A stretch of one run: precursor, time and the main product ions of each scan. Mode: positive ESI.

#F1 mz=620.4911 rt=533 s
115.113	10
117.088	8
183.141	8
231.205	6
269.712	6
283.262	14
284.263	6
308.292	8
325.272	7
339.287	16
481.262	8
564.463	8
600.450	7
611.977	10
612.482	8
612.969	7
617.435	14
617.939	13
618.412	7
618.508	10
618.572	21
620.482	100

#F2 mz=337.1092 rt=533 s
103.056	100
142.124	75
192.936	93

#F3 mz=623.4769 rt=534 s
115.109	13
149.139	9
173.154	10
224.231	10
299.245	11
339.289	20
340.290	12
343.230	11
347.293	9
360.257	9
597.953	9
598.457	9
604.547	14
611.984	15
612.465	12
612.986	18
619.969	10
620.489	88
620.986	100
621.488	61
621.582	18
621.883	9

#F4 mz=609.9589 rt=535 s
115.112	19
117.089	11
173.153	25
214.156	8
231.198	11
233.176	9
269.718	11
272.197	8
298.740	10
328.266	9
347.281	7
597.954	27
598.454	28
598.957	30
599.459	8
600.433	15
600.938	14
601.439	12
606.470	58
606.971	100
607.471	71
607.971	22

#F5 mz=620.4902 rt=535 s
115.111	9
173.150	20
175.129	15
179.114	8
214.159	8
269.244	8
283.268	8
284.259	8
339.285	14
385.327	11
540.407	8
603.527	12
611.980	12
612.472	8
614.073	10
616.928	12
617.425	14
617.442	15
618.427	15
618.896	12
618.946	9
620.482	100

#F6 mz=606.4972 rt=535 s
115.111	37
117.092	19
173.153	100
185.132	15
214.155	47
231.195	49
233.173	28
243.177	31
269.718	30
270.217	11
272.194	14
289.239	25
291.217	10
298.737	20
299.245	14
327.763	16
347.279	21
405.320	11
597.954	15
598.455	10
598.953	15
600.430	10

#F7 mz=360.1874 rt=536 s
105.034	29
106.037	9
125.126	5
163.075	100
164.081	13
165.080	10
177.053	5
195.099	5
201.042	6
239.072	6
267.158	5
349.312	6

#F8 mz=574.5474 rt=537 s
99.053	9
109.104	9
135.117	9
183.133	10
226.228	9
227.199	9
228.197	9
231.210	12
233.185	9
255.228	13
271.249	9
283.263	100
284.255	16
387.274	9
399.240	9
421.363	9
527.988	11
557.514	19
558.523	9
560.422	9
571.470	9
572.864	9

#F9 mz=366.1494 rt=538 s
163.071	93
184.897	78
207.108	85
313.219	100
364.185	96
364.215	70

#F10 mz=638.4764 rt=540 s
115.112	11
117.093	12
173.152	8
175.133	5
181.951	5
235.190	5
241.199	6
247.250	5
289.246	5
298.745	7
309.277	5
339.290	22
340.289	8
626.977	17
627.482	13
627.978	5
629.460	6
629.950	8
635.489	100
635.991	71
636.495	43
638.471	77

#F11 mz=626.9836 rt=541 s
115.111	41
117.093	32
159.134	32
173.150	79
214.159	45
231.192	81
233.174	73
241.201	38
269.717	90
289.236	32
291.227	37
298.740	38
299.747	26
327.761	41
347.280	34
356.790	39
563.465	45
623.448	27
624.148	28
624.528	31
624.791	26
626.982	100

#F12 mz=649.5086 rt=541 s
101.102	9
111.117	9
173.158	8
215.132	8
234.145	10
254.258	9
269.947	9
281.248	10
295.200	9
337.102	23
337.164	8
563.479	9
626.978	16
637.930	8
642.049	9
645.943	9
645.973	27
646.455	12
646.507	10
647.445	20
647.561	25
649.508	100

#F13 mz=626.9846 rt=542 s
115.112	18
117.092	16
173.153	63
231.196	30
233.178	10
243.174	28
249.205	14
255.156	10
269.719	13
272.200	13
272.699	15
281.250	10
289.237	14
298.740	36
347.286	16
356.781	11
394.801	10
463.373	11
480.393	10
619.454	12
624.522	12
626.979	100

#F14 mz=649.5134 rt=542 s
109.100	10
115.075	10
115.114	14
124.116	8
200.864	10
227.200	8
231.177	8
236.243	9
282.241	8
293.171	9
311.694	8
337.107	31
342.287	8
422.061	8
563.469	11
640.992	10
641.995	9
645.968	11
646.465	22
646.962	8
647.462	13
649.506	100

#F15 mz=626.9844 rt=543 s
115.111	27
117.091	16
159.138	10
173.153	77
174.156	17
175.132	14
215.162	9
231.198	24
233.177	18
243.175	10
251.189	9
269.717	32
270.225	12
281.250	8
289.238	26
298.741	31
301.218	10
327.761	16
356.779	9
385.799	14
623.515	9
626.976	100

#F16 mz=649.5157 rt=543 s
115.110	24
117.093	25
173.153	23
233.177	22
255.232	21
267.240	21
282.242	21
302.213	22
313.216	29
315.274	22
337.105	21
481.219	28
627.000	25
640.998	72
641.497	43
641.996	24
645.106	22
645.947	100
646.456	38
646.558	59
646.956	48
647.444	60

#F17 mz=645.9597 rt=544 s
103.038	20
109.104	18
173.156	41
241.219	20
253.218	23
281.243	29
289.242	23
367.276	20
397.355	20
453.504	20
495.438	20
528.116	25
637.440	28
637.930	19
640.979	32
641.925	32
642.456	33
642.558	24
643.466	26
643.524	29
644.437	20
645.960	100

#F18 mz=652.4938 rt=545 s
115.114	9
141.083	6
173.156	10
187.139	6
215.147	7
231.193	7
268.261	7
284.736	6
289.230	6
337.112	12
384.216	6
627.523	6
637.273	6
640.564	6
640.993	7
642.491	6
648.937	15
649.442	11
649.510	47
650.004	100
650.513	36
652.484	40

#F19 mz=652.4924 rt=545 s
117.092	16
145.097	8
149.132	8
174.163	12
233.177	12
251.255	9
289.237	8
337.104	18
343.336	8
496.463	9
626.984	14
641.495	8
648.799	8
648.923	15
649.455	13
649.503	100
649.939	8
650.005	83
650.449	9
650.507	57
650.618	8
652.484	77

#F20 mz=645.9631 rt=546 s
115.113	28
117.090	12
151.115	13
159.139	13
173.151	27
231.201	19
245.132	14
253.213	12
281.247	19
423.180	14
493.375	13
495.347	12
568.968	16
605.477	18
637.449	16
637.942	21
641.482	19
641.958	15
642.460	14
643.443	17
643.526	16
645.955	100

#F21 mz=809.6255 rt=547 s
97.104	23
115.112	37
117.088	34
173.151	50
225.260	18
255.229	28
264.258	18
269.715	19
283.259	100
291.217	23
445.327	17
480.386	18
481.048	23
498.396	19
529.347	36
640.473	27
641.450	18
793.682	21
801.133	24
806.613	20
807.236	41
807.533	37

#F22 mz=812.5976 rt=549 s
115.111	9
117.090	17
150.119	9
173.153	30
227.212	10
231.194	21
233.185	11
243.940	12
251.192	9
283.258	18
371.249	11
445.314	8
589.485	18
590.480	14
643.536	10
801.602	9
809.526	8
809.616	54
809.948	9
810.119	77
810.620	43
812.591	100

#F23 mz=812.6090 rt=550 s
115.112	14
115.131	7
117.091	16
173.155	23
175.132	9
182.090	7
231.193	7
269.718	8
283.260	14
284.268	8
298.739	14
389.275	8
405.334	8
427.292	7
443.294	7
643.525	7
808.566	7
808.677	7
809.530	7
809.605	100
810.112	66
810.615	65

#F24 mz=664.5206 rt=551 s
115.110	37
117.091	67
141.137	41
173.152	88
176.133	39
227.203	34
271.206	39
297.887	42
311.296	45
328.254	37
329.772	34
346.789	36
381.307	39
414.817	37
645.557	42
656.000	83
656.489	100
657.010	72
658.010	34
658.809	39
661.844	42
662.574	55

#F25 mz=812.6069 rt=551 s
115.111	17
117.091	19
158.966	8
173.156	21
203.192	10
214.156	8
233.174	15
243.941	10
255.162	14
269.714	10
292.300	8
369.262	8
482.366	8
643.519	16
801.586	12
803.525	9
808.682	12
809.007	9
809.614	100
809.894	8
810.115	86
810.621	63

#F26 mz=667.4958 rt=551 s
115.111	11
117.091	11
137.102	6
160.146	6
173.154	11
175.135	6
205.101	6
233.172	7
234.174	6
270.218	6
313.217	6
369.252	7
656.004	9
656.500	13
657.013	9
663.960	10
664.395	8
664.509	84
664.586	11
665.012	100
665.514	24
667.486	65

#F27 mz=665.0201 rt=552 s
117.090	10
173.154	12
174.155	5
175.131	10
231.197	11
233.177	6
241.204	5
269.719	7
283.261	9
298.743	8
301.216	6
327.761	5
414.822	6
655.996	32
656.501	18
657.005	9
657.497	6
658.479	13
658.964	5
662.538	6
663.437	7
665.013	100

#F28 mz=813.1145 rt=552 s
115.112	16
117.090	24
133.081	8
157.122	7
173.151	28
174.157	7
185.143	9
233.172	13
241.145	8
284.263	8
305.089	7
521.385	7
538.432	11
729.456	7
801.635	7
808.647	8
809.613	58
810.120	100
810.191	7
810.619	45
811.113	24
811.614	19

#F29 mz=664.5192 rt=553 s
115.111	4
116.115	2
117.090	5
159.138	1
173.153	8
174.163	1
175.131	2
231.196	2
233.172	4
269.717	4
298.738	1
356.781	2
405.329	1
655.998	10
656.495	8
657.000	3
657.498	2
658.488	3
658.977	2
659.470	2
662.505	1
664.511	100

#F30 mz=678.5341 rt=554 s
115.114	11
231.199	11
255.200	9
273.180	9
283.266	30
337.102	18
365.134	31
366.142	10
495.262	14
496.271	9
590.489	12
607.396	10
663.452	20
666.996	9
670.511	14
674.975	20
675.477	32
675.980	13
676.484	17
676.557	9
676.687	15
678.524	100

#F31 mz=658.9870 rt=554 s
115.112	22
117.088	14
173.153	34
176.130	15
231.196	27
232.202	12
233.173	19
272.203	14
272.698	11
298.738	18
301.225	15
309.277	77
310.281	17
327.761	16
330.236	15
356.783	15
589.481	20
655.997	100
656.498	81
656.589	15
657.000	34
658.978	44

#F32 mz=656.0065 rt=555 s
115.112	18
173.153	59
174.154	8
231.195	29
233.173	23
243.176	7
269.718	33
270.220	15
278.727	9
291.217	11
298.742	31
299.243	10
301.220	12
309.222	13
309.279	16
327.759	11
328.260	8
412.363	8
590.479	10
627.483	9
652.534	8
655.997	100

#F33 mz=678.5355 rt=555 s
115.112	8
117.092	14
173.156	22
174.155	8
190.159	8
255.231	22
256.239	12
284.266	10
365.139	20
551.320	8
615.494	9
660.619	8
663.464	9
670.511	10
674.483	11
674.970	21
675.473	49
675.640	8
675.974	12
676.229	8
676.655	13
678.527	100

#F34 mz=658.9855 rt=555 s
115.113	38
117.091	26
173.154	74
174.154	14
175.134	14
214.155	14
231.194	41
233.176	28
241.202	15
269.720	30
289.236	18
301.219	39
309.217	15
309.278	37
310.283	21
327.760	17
328.261	29
655.996	100
656.497	55
656.571	15
657.001	28
658.976	48

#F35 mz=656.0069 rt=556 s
115.112	21
117.093	7
173.153	53
175.133	10
231.197	33
232.198	9
233.175	13
269.719	22
270.222	6
272.197	10
289.238	18
291.217	7
298.743	16
299.245	8
301.726	7
309.278	9
327.762	9
336.762	6
347.281	5
356.785	6
405.317	6
655.997	100

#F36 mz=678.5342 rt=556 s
115.111	7
117.096	10
173.153	4
199.178	5
233.178	8
255.228	11
256.244	4
280.255	4
285.196	5
337.105	10
365.139	16
366.133	4
407.304	4
495.279	5
670.014	8
673.983	4
674.977	18
675.479	25
675.981	9
676.476	8
676.617	5
678.528	100

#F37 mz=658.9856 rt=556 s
115.112	24
173.153	100
175.131	20
231.197	40
233.175	28
241.200	28
269.717	38
289.236	27
298.744	19
299.245	15
299.738	14
302.223	14
309.279	46
328.263	21
330.737	18
356.789	20
414.823	14
417.303	15
655.996	95
656.498	83
656.996	87
658.981	84

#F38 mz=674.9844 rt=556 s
115.110	25
117.094	31
173.155	48
233.172	30
249.205	25
255.230	52
266.272	25
283.263	39
309.707	25
365.143	66
580.451	25
634.446	26
666.469	37
670.507	44
670.970	60
671.478	29
671.531	29
671.823	26
671.979	39
672.622	32
672.781	26
674.978	100

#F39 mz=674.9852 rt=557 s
115.113	14
117.090	15
173.158	37
199.165	14
235.181	13
255.226	21
282.256	15
283.263	23
352.914	16
365.131	27
377.192	15
445.273	21
511.324	14
670.002	16
670.974	44
671.471	23
672.028	19
672.518	14
672.617	18
672.745	19
673.444	20
674.978	100

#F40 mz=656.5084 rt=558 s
115.111	37
117.091	21
173.154	100
174.153	13
175.130	13
185.134	23
214.155	21
231.195	33
233.174	31
243.174	17
261.208	16
270.216	17
272.698	12
289.237	28
301.220	14
307.256	12
309.278	43
347.279	18
371.244	15
405.325	15
429.285	16
656.499	15

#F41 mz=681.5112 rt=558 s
115.110	8
151.112	8
190.906	8
227.209	8
282.274	12
337.107	16
365.135	11
495.277	11
615.482	16
616.500	10
663.453	9
664.630	12
670.926	8
677.451	17
677.953	22
678.450	17
678.526	73
678.632	21
679.028	100
679.123	8
679.532	35
679.650	16

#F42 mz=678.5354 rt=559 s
115.109	14
118.098	11
135.045	10
141.114	18
147.119	13
173.151	20
280.260	16
283.261	36
297.276	18
311.736	10
360.235	9
365.138	18
495.277	12
663.458	11
666.452	14
674.977	20
675.476	34
675.567	10
675.969	16
676.478	30
676.605	29
678.528	100

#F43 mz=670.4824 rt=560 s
173.153	8
658.468	7
658.972	8
666.989	99
667.490	100
667.992	73
668.490	23

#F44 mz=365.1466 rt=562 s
149.018	47
243.095	100
283.172	47
347.334	44
363.260	56

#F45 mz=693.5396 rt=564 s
108.081	4
115.114	12
117.090	9
141.113	5
173.155	5
193.146	4
231.196	7
233.174	4
262.246	7
280.265	7
284.279	4
291.206	4
298.736	7
657.272	4
685.019	6
685.517	11
686.021	7
690.371	6
690.622	9
691.508	11
691.626	7
693.531	100

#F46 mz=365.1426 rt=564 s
209.147	91
243.107	100
348.239	91

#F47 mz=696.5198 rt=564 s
115.111	13
117.090	6
137.132	5
173.154	16
227.201	5
231.197	6
233.181	5
328.763	4
349.258	5
445.332	4
545.370	6
656.559	4
685.516	6
693.137	4
693.530	100
693.658	6
694.032	84
694.532	39
696.513	46

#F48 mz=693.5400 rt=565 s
115.112	3
117.092	5
157.122	3
173.154	5
174.158	3
175.138	2
231.198	5
255.228	3
256.235	2
280.263	3
283.264	3
347.284	2
369.256	2
425.331	2
685.018	7
685.523	8
686.024	5
687.496	2
690.620	3
691.516	2
691.631	4
693.532	100

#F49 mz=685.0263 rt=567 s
115.112	24
117.091	18
173.155	78
175.135	9
214.155	12
231.196	42
232.201	14
233.174	16
243.181	11
269.724	23
272.202	12
289.240	11
298.740	33
299.243	10
327.763	16
328.259	8
349.249	8
366.294	8
388.786	9
615.494	32
682.559	9
685.019	100

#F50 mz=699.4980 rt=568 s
115.111	4
173.154	8
231.197	4
696.011	70
696.511	100
697.012	47
697.510	12
699.489	19

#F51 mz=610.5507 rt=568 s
79.002	9
95.084	9
123.122	9
149.125	9
151.076	10
155.110	10
246.224	14
263.237	31
272.207	9
307.265	15
309.279	17
313.273	97
314.278	38
337.276	100
338.276	33
339.286	12
433.318	9
573.480	12
575.502	69
576.507	25
607.521	22
608.521	11

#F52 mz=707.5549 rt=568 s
115.112	12
117.092	10
194.214	10
199.171	9
239.214	9
269.253	14
283.270	10
309.279	9
365.134	14
366.145	17
487.402	10
539.845	10
641.516	9
643.540	9
703.990	30
704.500	12
704.520	10
704.611	9
705.003	15
705.490	14
705.556	17
707.546	100

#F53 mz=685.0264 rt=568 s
115.112	14
117.093	11
159.133	5
173.153	27
174.159	5
231.199	18
233.175	6
269.718	11
272.196	6
298.742	11
299.738	5
327.761	7
328.255	5
328.749	6
356.788	8
385.799	6
615.495	16
616.503	8
681.560	7
682.500	5
683.493	9
685.017	100

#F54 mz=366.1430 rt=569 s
141.114	12
243.099	10
244.094	13
304.742	13
346.242	12
348.261	12
366.139	100

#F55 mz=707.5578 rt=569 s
115.113	41
116.116	43
173.156	87
220.219	29
269.247	41
283.275	31
365.141	80
379.307	27
411.306	27
497.270	31
641.505	40
685.030	44
685.514	44
695.979	51
704.001	88
704.501	100
704.592	41
704.622	48
704.999	71
705.489	86
705.597	64
706.002	33

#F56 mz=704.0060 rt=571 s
115.114	33
159.142	33
173.154	47
231.197	40
269.210	30
269.249	66
271.128	32
281.248	100
282.254	44
309.285	41
337.267	30
365.134	74
445.273	44
615.495	49
616.491	56
617.491	37
671.508	34
699.038	32
699.992	49
700.502	100
701.480	51
701.534	63

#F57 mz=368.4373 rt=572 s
161.135	19
258.048	21
350.245	18
351.228	18
366.141	100

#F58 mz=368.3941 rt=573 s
129.990	14
214.963	14
237.225	13
243.215	12
281.064	12
284.156	12
324.329	17
355.073	13
365.157	13
366.139	100

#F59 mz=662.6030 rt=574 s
115.108	7
173.151	7
175.132	7
227.200	10
244.143	6
255.229	14
280.261	10
281.252	13
283.264	100
301.269	7
309.280	24
310.285	8
347.275	9
400.368	7
426.395	7
427.401	7
601.547	7
643.609	8
645.555	8
646.617	8
659.608	14
660.598	15

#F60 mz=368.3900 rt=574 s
105.072	45
226.150	52
260.060	45
333.201	45
366.140	100

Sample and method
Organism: Homo sapiens
Instrument: maXis
Sample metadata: material: skin swab
Dataset: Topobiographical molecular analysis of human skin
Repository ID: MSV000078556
